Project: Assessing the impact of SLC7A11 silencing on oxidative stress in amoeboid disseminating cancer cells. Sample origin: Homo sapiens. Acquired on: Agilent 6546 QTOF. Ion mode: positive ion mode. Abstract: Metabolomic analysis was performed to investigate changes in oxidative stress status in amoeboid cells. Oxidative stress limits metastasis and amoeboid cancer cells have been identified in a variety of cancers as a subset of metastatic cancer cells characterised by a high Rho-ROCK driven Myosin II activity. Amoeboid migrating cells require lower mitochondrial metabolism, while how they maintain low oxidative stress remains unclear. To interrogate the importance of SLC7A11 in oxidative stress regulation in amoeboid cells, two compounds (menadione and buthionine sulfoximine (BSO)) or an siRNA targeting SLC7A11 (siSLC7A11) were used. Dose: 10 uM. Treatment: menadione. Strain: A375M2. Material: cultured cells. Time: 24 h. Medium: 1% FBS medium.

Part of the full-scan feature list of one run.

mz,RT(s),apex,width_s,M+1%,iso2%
304.094,496,2.5e6,17,15,5
358.104,496,1.3e6,16,16,5
212.036,496,2.2e5,17,-,-
288.070,496,8.2e4,17,18,6
186.057,496,5.1e4,17,-,-
286.083,497,5.6e4,10,-,-
130.049,497,4.3e4,18,-,-
455.117,499,7.6e5,20,18,6
471.084,499,7.9e4,20,21,8
277.077,500,2.1e5,5,16,2
647.044,500,7.1e4,9,24,-
346.219,501,4.7e4,5,23,-
585.370,502,9.1e4,5,42,9
261.128,502,7.3e4,7,12,-
384.769,503,1.1e5,5,51,-
295.137,503,5.1e4,7,16,41
235.117,503,3.7e4,9,15,-
136.060,504,1.3e5,6,6,-
526.357,504,7.9e4,13,71,-
118.919,504,7.6e4,17,-,-
158.959,504,6.4e4,19,-,-
298.094,504,3.9e4,6,18,-
196.906,505,1.1e5,19,-,-
362.756,508,6.2e4,5,46,-
214.916,510,1.3e5,19,-,-
360.198,510,5.4e4,8,18,-
209.090,510,3.7e4,18,-,-
144.101,510,3.7e4,9,-,-
232.152,511,7.7e5,10,13,2
173.079,511,1.3e5,10,10,-
155.080,513,4.7e4,5,-,-
585.370,515,1.3e5,4,38,8
706.220,515,7.9e4,5,-,-
706.077,515,7.1e4,5,-,-
705.935,515,5.7e4,5,-,-
706.507,515,3.9e4,5,-,-
823.588,516,8.9e4,5,6,-
823.421,516,7.1e4,4,120,-
823.922,516,6.5e4,4,-,-
706.363,516,6.3e4,5,-,-
